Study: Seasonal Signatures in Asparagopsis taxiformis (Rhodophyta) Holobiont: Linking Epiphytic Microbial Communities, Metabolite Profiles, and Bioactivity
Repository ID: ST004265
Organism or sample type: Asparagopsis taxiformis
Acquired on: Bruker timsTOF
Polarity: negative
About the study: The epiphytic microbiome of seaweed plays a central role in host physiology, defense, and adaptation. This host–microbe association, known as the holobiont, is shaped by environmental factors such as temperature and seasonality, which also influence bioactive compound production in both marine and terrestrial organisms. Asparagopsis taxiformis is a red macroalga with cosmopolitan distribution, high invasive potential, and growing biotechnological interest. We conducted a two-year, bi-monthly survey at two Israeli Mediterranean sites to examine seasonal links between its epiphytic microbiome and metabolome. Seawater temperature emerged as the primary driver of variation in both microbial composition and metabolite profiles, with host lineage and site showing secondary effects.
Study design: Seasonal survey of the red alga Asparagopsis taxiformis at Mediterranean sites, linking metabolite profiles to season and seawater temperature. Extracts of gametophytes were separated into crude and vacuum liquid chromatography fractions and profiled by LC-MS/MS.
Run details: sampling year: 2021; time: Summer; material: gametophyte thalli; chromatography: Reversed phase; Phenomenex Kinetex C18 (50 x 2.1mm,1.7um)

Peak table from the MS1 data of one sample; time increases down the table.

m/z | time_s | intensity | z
255.2329 | 475 | 1.0e5 | 1
119.0349 | 475 | 1.5e4 | -
588.6679 | 475 | 1.0e4 | -
594.6623 | 475 | 9.6e3 | -
512.7557 | 478 | 8.9e3 | -
227.2015 | 479 | 2.7e6 | 1
557.4961 | 482 | 1.5e4 | 1
718.8226 | 482 | 7.7e3 | -
353.2334 | 483 | 2.5e4 | 1
393.2642 | 485 | 1.4e4 | 1
701.5928 | 485 | 1.2e4 | -
686.8998 | 485 | 8.8e3 | -
250.1450 | 487 | 1.2e4 | -
766.8090 | 489 | 8.8e3 | 1
489.1815 | 493 | 9.7e3 | 1
317.0715 | 493 | 7.3e3 | -
205.1597 | 496 | 6.4e5 | 1
269.2849 | 496 | 7.2e3 | -
311.2591 | 497 | 7.2e3 | 1
281.2484 | 498 | 2.4e4 | 1
253.2173 | 500 | 1.2e5 | 1
291.1968 | 501 | 2.3e4 | 1
337.2385 | 503 | 8.5e3 | 1
373.2778 | 504 | 1.3e4 | 1
379.2753 | 505 | 3.7e4 | 1
413.0516 | 505 | 2.1e4 | 1
411.0535 | 505 | 1.2e4 | -
435.0336 | 505 | 8.7e3 | -
407.1052 | 507 | 9.2e3 | -
405.1064 | 507 | 9.0e3 | -
241.2172 | 508 | 4.6e5 | 1
405.2679 | 508 | 1.4e4 | -
531.0969 | 508 | 7.9e3 | 1
279.2331 | 512 | 6.7e4 | 1
353.3059 | 512 | 4.3e4 | 1
301.2173 | 512 | 2.6e4 | 1
538.8110 | 514 | 1.1e4 | -
536.8144 | 514 | 9.7e3 | -
690.2828 | 518 | 2.1e4 | -
439.3060 | 521 | 1.2e4 | 1
305.1974 | 526 | 7.5e4 | 1
351.2905 | 526 | 2.0e4 | 1
443.3161 | 526 | 1.4e4 | -
412.3426 | 526 | 1.0e4 | -
352.3219 | 526 | 1.0e4 | -
387.2933 | 526 | 7.4e3 | 1
267.2330 | 528 | 3.7e4 | 1
284.2596 | 528 | 7.8e3 | 1
119.0349 | 530 | 4.5e4 | -
105.0193 | 530 | 1.2e4 | -
423.2604 | 530 | 7.2e3 | -
457.3319 | 535 | 1.3e4 | -
403.3575 | 535 | 1.2e4 | -
385.3475 | 535 | 7.2e3 | -
658.2764 | 535 | 7.1e3 | 1
255.2330 | 537 | 1.6e7 | 1
585.5276 | 537 | 1.2e5 | 1
255.7121 | 537 | 3.6e4 | -
511.4723 | 537 | 2.9e4 | -
255.4581 | 537 | 2.5e4 | 3
533.4545 | 537 | 2.4e4 | -
896.5413 | 537 | 2.2e4 | 1
255.6882 | 537 | 2.2e4 | -
729.6247 | 537 | 2.2e4 | 1
561.4369 | 537 | 2.1e4 | 1
255.7017 | 537 | 2.0e4 | -
663.5048 | 537 | 1.6e4 | 1
255.5703 | 537 | 1.5e4 | -
255.5303 | 537 | 1.4e4 | -
255.5507 | 537 | 1.4e4 | -
255.6026 | 537 | 1.3e4 | -
255.6197 | 537 | 1.3e4 | -
255.6392 | 537 | 1.2e4 | 3
337.2360 | 537 | 1.2e4 | -
255.6727 | 537 | 1.2e4 | -
323.2204 | 537 | 1.0e4 | -
313.1914 | 537 | 9.4e3 | -
255.8128 | 537 | 8.8e3 | -
255.7536 | 537 | 8.6e3 | -
295.2257 | 537 | 8.6e3 | -
256.1448 | 537 | 8.4e3 | -
238.9118 | 537 | 8.2e3 | -
255.9224 | 537 | 7.8e3 | -
256.0766 | 537 | 7.6e3 | -
355.2121 | 537 | 7.6e3 | -
255.8946 | 537 | 7.3e3 | -
411.1358 | 539 | 8.5e3 | -
283.0704 | 543 | 4.3e4 | 1
598.9018 | 545 | 1.3e4 | -
600.8991 | 545 | 7.6e3 | -
596.9039 | 545 | 7.3e3 | -
303.2329 | 547 | 7.5e4 | 1
455.3164 | 547 | 9.7e3 | 1
281.2486 | 548 | 5.3e5 | 1
407.2651 | 548 | 1.1e5 | 1
467.2860 | 548 | 3.4e4 | 1
477.3582 | 548 | 1.4e4 | -
457.3321 | 548 | 8.9e3 | -
611.5433 | 548 | 7.7e3 | 1
655.4212 | 550 | 8.8e4 | 1
691.3974 | 550 | 2.8e4 | -
331.0567 | 550 | 9.7e3 | -
441.0827 | 554 | 7.5e4 | 1
439.0847 | 554 | 3.8e4 | 1
477.0593 | 554 | 3.2e4 | 1
475.0613 | 554 | 1.4e4 | 1
695.3106 | 556 | 7.1e5 | 1
681.2952 | 556 | 2.5e5 | 1
671.2663 | 556 | 2.1e4 | -
673.2644 | 556 | 8.3e3 | 1
455.2784 | 558 | 1.2e4 | -
172.9103 | 558 | 9.9e3 | -
457.3316 | 562 | 1.9e4 | 1
269.2484 | 565 | 8.7e5 | 1
599.5431 | 565 | 1.8e4 | 1
551.0956 | 565 | 1.7e4 | -
553.0939 | 565 | 1.2e4 | -
575.1412 | 565 | 1.2e4 | -
561.1244 | 565 | 1.1e4 | -
549.0981 | 565 | 7.9e3 | -
559.1268 | 565 | 7.1e3 | -
443.2415 | 567 | 6.6e4 | 1
658.2763 | 569 | 4.6e4 | 1
672.2917 | 569 | 3.1e4 | 1
491.3739 | 569 | 1.1e4 | -
479.3736 | 571 | 7.6e4 | 1
453.2704 | 571 | 2.4e4 | 1
465.3579 | 571 | 1.8e4 | 1
305.2486 | 571 | 9.0e3 | -
242.1762 | 573 | 5.7e4 | 1
157.1233 | 573 | 3.0e4 | 1
720.2931 | 573 | 7.2e3 | 1
138.9399 | 579 | 8.3e3 | -
567.3896 | 580 | 1.3e4 | 1
295.2641 | 582 | 1.6e5 | 1
339.3267 | 582 | 8.1e3 | 1
223.0284 | 584 | 7.2e3 | -
686.3076 | 586 | 5.4e5 | 1
700.3233 | 586 | 3.4e5 | 1
516.2877 | 586 | 5.0e4 | 1
640.3023 | 586 | 4.3e4 | 1
676.2774 | 586 | 2.3e4 | 1
476.2751 | 586 | 2.0e4 | 1
496.2815 | 586 | 1.9e4 | 1
556.3002 | 586 | 1.5e4 | 1
680.3169 | 586 | 1.4e4 | 1
493.3890 | 586 | 7.9e3 | -
305.0030 | 586 | 7.2e3 | -
666.3011 | 586 | 7.2e3 | 1
312.2907 | 588 | 4.9e4 | 1
832.3222 | 588 | 4.6e4 | 1
405.0363 | 588 | 1.3e4 | -
391.0206 | 588 | 1.2e4 | -
332.2966 | 588 | 1.1e4 | 1
488.2565 | 588 | 9.0e3 | 1
369.3008 | 588 | 8.6e3 | -
612.2713 | 588 | 7.8e3 | 1
658.2764 | 590 | 7.2e4 | 1
672.2923 | 590 | 4.9e4 | 1
819.3101 | 590 | 9.3e3 | -
473.2820 | 592 | 6.3e4 | 1
667.4206 | 592 | 9.2e3 | -
924.5726 | 594 | 1.4e4 | 1
413.3051 | 594 | 8.1e3 | -
283.2641 | 595 | 5.5e6 | 1
613.5590 | 595 | 1.1e5 | 1
757.6553 | 595 | 3.0e4 | 1
818.3068 | 595 | 2.6e4 | -
589.4680 | 595 | 7.6e3 | 1
925.8416 | 595 | 7.3e3 | 1
429.3401 | 597 | 1.2e4 | 1
505.3889 | 597 | 8.0e3 | -
477.3584 | 601 | 1.0e4 | 1
397.3320 | 603 | 8.6e3 | 1
367.3576 | 609 | 7.7e4 | 1
119.0349 | 609 | 2.7e4 | -
451.2922 | 609 | 2.3e4 | 1
507.4050 | 609 | 1.3e4 | -
105.0193 | 609 | 1.2e4 | -
977.6395 | 609 | 9.2e3 | 1
720.2928 | 610 | 1.2e4 | 1
328.2856 | 610 | 9.3e3 | -
441.2622 | 610 | 8.6e3 | -
375.2931 | 614 | 1.1e5 | 1
124.9241 | 614 | 5.3e4 | -
112.9855 | 614 | 2.4e4 | -
405.2856 | 614 | 1.1e4 | -
140.9377 | 614 | 9.6e3 | -
427.1969 | 614 | 8.8e3 | -
311.2950 | 616 | 1.7e5 | -
126.9219 | 616 | 4.9e4 | -
309.2796 | 616 | 4.5e4 | 1
429.1955 | 616 | 1.0e4 | -
519.3899 | 618 | 5.4e5 | 1
393.3729 | 618 | 7.8e3 | 1
389.3086 | 620 | 2.8e5 | -
686.3069 | 620 | 2.6e5 | 1
507.3678 | 620 | 9.0e3 | -
405.0358 | 620 | 7.4e3 | -
700.3225 | 622 | 1.5e5 | 1
332.2956 | 622 | 7.1e3 | 1
297.2797 | 627 | 1.2e5 | 1
391.3101 | 627 | 1.7e4 | 1
352.2854 | 627 | 1.1e4 | -
365.2643 | 627 | 7.4e3 | -
390.3115 | 629 | 7.5e4 | -
668.3167 | 631 | 2.4e4 | 1
682.3325 | 631 | 1.6e4 | 1
507.3680 | 631 | 1.1e4 | -
329.2877 | 633 | 1.2e5 | 1
837.5714 | 633 | 6.2e4 | 1
813.5269 | 633 | 3.6e4 | 1
823.5554 | 633 | 3.5e4 | 1
479.3735 | 633 | 2.1e4 | 1
465.3574 | 633 | 1.0e4 | -
718.3134 | 635 | 1.5e6 | 1
312.2906 | 635 | 3.2e5 | 1
423.0266 | 635 | 6.5e4 | 1
761.5407 | 635 | 1.7e4 | 1
459.3474 | 635 | 1.0e4 | -
737.4960 | 635 | 9.9e3 | 1
747.5255 | 635 | 9.5e3 | 1
706.3040 | 637 | 4.1e4 | -
513.3594 | 637 | 1.8e4 | -
409.0111 | 637 | 1.6e4 | 1
326.2699 | 639 | 3.5e4 | 1
726.2587 | 639 | 1.1e4 | 1
282.2801 | 639 | 9.2e3 | 1
736.2876 | 639 | 8.5e3 | 1
344.2802 | 639 | 8.5e3 | 1
409.3104 | 642 | 7.0e4 | 1
461.3625 | 642 | 6.7e4 | 1
497.3393 | 642 | 2.0e4 | -
522.3917 | 642 | 1.9e4 | -
507.3682 | 642 | 9.8e3 | -
499.3378 | 642 | 7.9e3 | -
476.3857 | 644 | 1.5e4 | 1
162.9822 | 646 | 1.4e4 | -
547.4212 | 646 | 1.3e4 | 1
473.3844 | 648 | 4.8e5 | 1
533.4055 | 648 | 3.5e5 | 1
449.2937 | 648 | 6.7e4 | -
336.3267 | 648 | 6.6e4 | 1
396.3476 | 648 | 1.7e4 | -
549.3825 | 648 | 7.7e3 | -
618.4836 | 650 | 3.9e4 | -
623.4519 | 650 | 1.3e4 | 1
529.4615 | 650 | 7.2e3 | 1
417.3398 | 652 | 9.4e3 | 1
704.2978 | 654 | 8.1e5 | 1
641.5721 | 654 | 1.2e5 | 1
787.5558 | 654 | 9.1e4 | 1
773.5402 | 654 | 6.1e4 | 1
763.5116 | 654 | 5.8e4 | 1
654.3012 | 654 | 5.4e4 | 1
484.3046 | 654 | 3.4e4 | 1
450.2957 | 654 | 2.4e4 | -
598.2741 | 654 | 1.8e4 | 1
580.3589 | 654 | 1.7e4 | -
705.5846 | 654 | 1.2e4 | 1
677.4481 | 654 | 1.1e4 | -
821.6448 | 654 | 1.1e4 | 1
611.3284 | 654 | 1.0e4 | -
727.5352 | 654 | 9.9e3 | 1
721.4981 | 654 | 9.9e3 | 1
578.2673 | 654 | 7.2e3 | 1
501.4156 | 654 | 7.1e3 | -
677.5486 | 656 | 5.1e5 | 1
701.5929 | 656 | 5.0e5 | 1
509.3610 | 656 | 4.2e5 | 1
694.2691 | 656 | 3.3e5 | 1
533.3514 | 656 | 7.5e4 | 1
587.3385 | 656 | 5.0e4 | 1
593.3729 | 656 | 4.2e4 | 1
785.6681 | 656 | 2.7e4 | 1
653.4578 | 656 | 2.7e4 | 1
551.3620 | 656 | 2.5e4 | 1
462.3591 | 656 | 2.1e4 | -
569.3280 | 656 | 1.3e4 | 1
537.3933 | 656 | 9.9e3 | 1
314.2968 | 656 | 8.0e3 | -
731.4384 | 656 | 7.2e3 | 1
239.0775 | 658 | 4.8e4 | 1
715.6082 | 658 | 1.1e4 | -
729.6240 | 658 | 7.7e3 | -
915.5970 | 659 | 2.7e5 | 1
951.5734 | 659 | 8.1e4 | 1
617.4814 | 659 | 8.0e4 | -
961.6023 | 659 | 5.0e4 | 1
662.3262 | 659 | 2.3e4 | 1
648.3103 | 659 | 2.1e4 | 1
365.1637 | 659 | 1.9e4 | 1
619.4825 | 659 | 1.8e4 | -
668.3167 | 659 | 1.7e4 | 1
380.7138 | 659 | 9.5e3 | -
678.4501 | 659 | 7.6e3 | 1
913.5807 | 661 | 7.4e3 | -
311.2955 | 663 | 2.4e5 | -
241.0739 | 663 | 8.9e3 | -
579.3567 | 665 | 3.6e4 | -
331.2842 | 665 | 1.2e4 | -
161.1003 | 665 | 9.4e3 | -
598.5410 | 665 | 8.6e3 | 1
787.6710 | 666 | 7.9e3 | -
687.5773 | 667 | 5.7e5 | 1
337.3113 | 667 | 1.6e4 | 1
581.3572 | 669 | 7.3e3 | -
434.3086 | 670 | 2.8e4 | 1
623.4525 | 670 | 2.0e4 | 1
116.9285 | 670 | 9.6e3 | -
353.3424 | 670 | 7.1e3 | 1
831.6736 | 672 | 7.3e3 | 1
481.3319 | 675 | 7.4e3 | -
700.3237 | 676 | 2.7e5 | 1
282.2804 | 676 | 8.4e4 | 1
676.2788 | 676 | 5.8e4 | 1
672.2725 | 676 | 2.3e4 | 1
516.2877 | 676 | 2.0e4 | 1
460.3432 | 676 | 1.5e4 | -
640.3023 | 676 | 1.5e4 | 1
476.2756 | 676 | 9.4e3 | 1
496.2816 | 676 | 7.8e3 | 1
722.4220 | 676 | 7.7e3 | 1
686.3080 | 678 | 4.9e5 | 1
708.4062 | 680 | 1.2e4 | 1
497.3397 | 685 | 8.7e3 | 1
122.9694 | 701 | 1.1e5 | -
320.8809 | 701 | 1.7e4 | 1
100.9677 | 701 | 8.8e3 | -
384.8382 | 702 | 1.7e4 | 1
242.9031 | 702 | 7.2e3 | -
382.8426 | 703 | 1.4e4 | 1
466.8059 | 703 | 7.3e3 | 1
318.8848 | 705 | 2.4e4 | 1
178.9449 | 705 | 2.1e4 | -
180.9407 | 705 | 1.4e4 | -
298.8786 | 706 | 1.2e4 | -
300.8745 | 706 | 1.1e4 | -
240.9079 | 708 | 1.1e4 | -
238.9119 | 709 | 3.0e4 | -
236.9160 | 710 | 4.6e4 | -
134.8945 | 711 | 8.3e3 | -
237.9156 | 711 | 7.2e3 | -
228.9318 | 732 | 1.8e4 | -
440.8603 | 732 | 9.7e3 | -
334.8963 | 733 | 2.4e4 | -
400.8680 | 735 | 2.4e4 | 1
144.9754 | 735 | 1.1e4 | -
312.9142 | 735 | 1.0e4 | -
194.9058 | 736 | 3.1e4 | -
188.9393 | 738 | 2.4e4 | -
206.9499 | 738 | 1.4e4 | -
294.9038 | 739 | 1.5e4 | -
100.9858 | 739 | 9.6e3 | -
117.9286 | 740 | 1.0e4 | -
116.9284 | 741 | 8.3e4 | -
400.8678 | 817 | 7.6e3 | -
261.0595 | 823 | 1.0e4 | 1
239.0776 | 824 | 5.0e4 | 1
221.0670 | 824 | 8.3e3 | -
293.1758 | 825 | 5.1e4 | 1
236.1052 | 825 | 1.8e4 | 1
221.1545 | 825 | 9.6e3 | -
235.1215 | 836 | 1.1e4 | -
221.1547 | 836 | 8.3e3 | -
339.1999 | 851 | 1.1e4 | 1
365.1638 | 860 | 1.6e4 | 1
419.1510 | 860 | 9.5e3 | 1
443.2417 | 865 | 2.3e4 | -
473.3847 | 866 | 1.7e4 | -
305.1974 | 867 | 3.6e4 | 1
445.2390 | 867 | 1.1e4 | -
533.4057 | 867 | 8.3e3 | 1
284.2595 | 867 | 7.7e3 | -
407.2651 | 868 | 3.3e4 | 1
329.2880 | 868 | 2.5e4 | -
389.3088 | 868 | 2.0e4 | 1
467.2862 | 868 | 8.4e3 | 1
679.5474 | 868 | 7.6e3 | 1
690.2827 | 869 | 1.9e4 | -
701.5929 | 870 | 8.8e3 | -
511.3592 | 870 | 7.3e3 | -
509.3613 | 872 | 1.5e4 | -
677.5489 | 872 | 1.5e4 | -
119.0350 | 872 | 8.9e3 | -
678.5516 | 875 | 8.2e3 | -
700.3235 | 876 | 1.0e4 | -
444.2439 | 876 | 7.5e3 | -
205.1598 | 878 | 4.5e4 | 1
236.9161 | 879 | 1.1e4 | -
227.2017 | 884 | 2.9e4 | 1
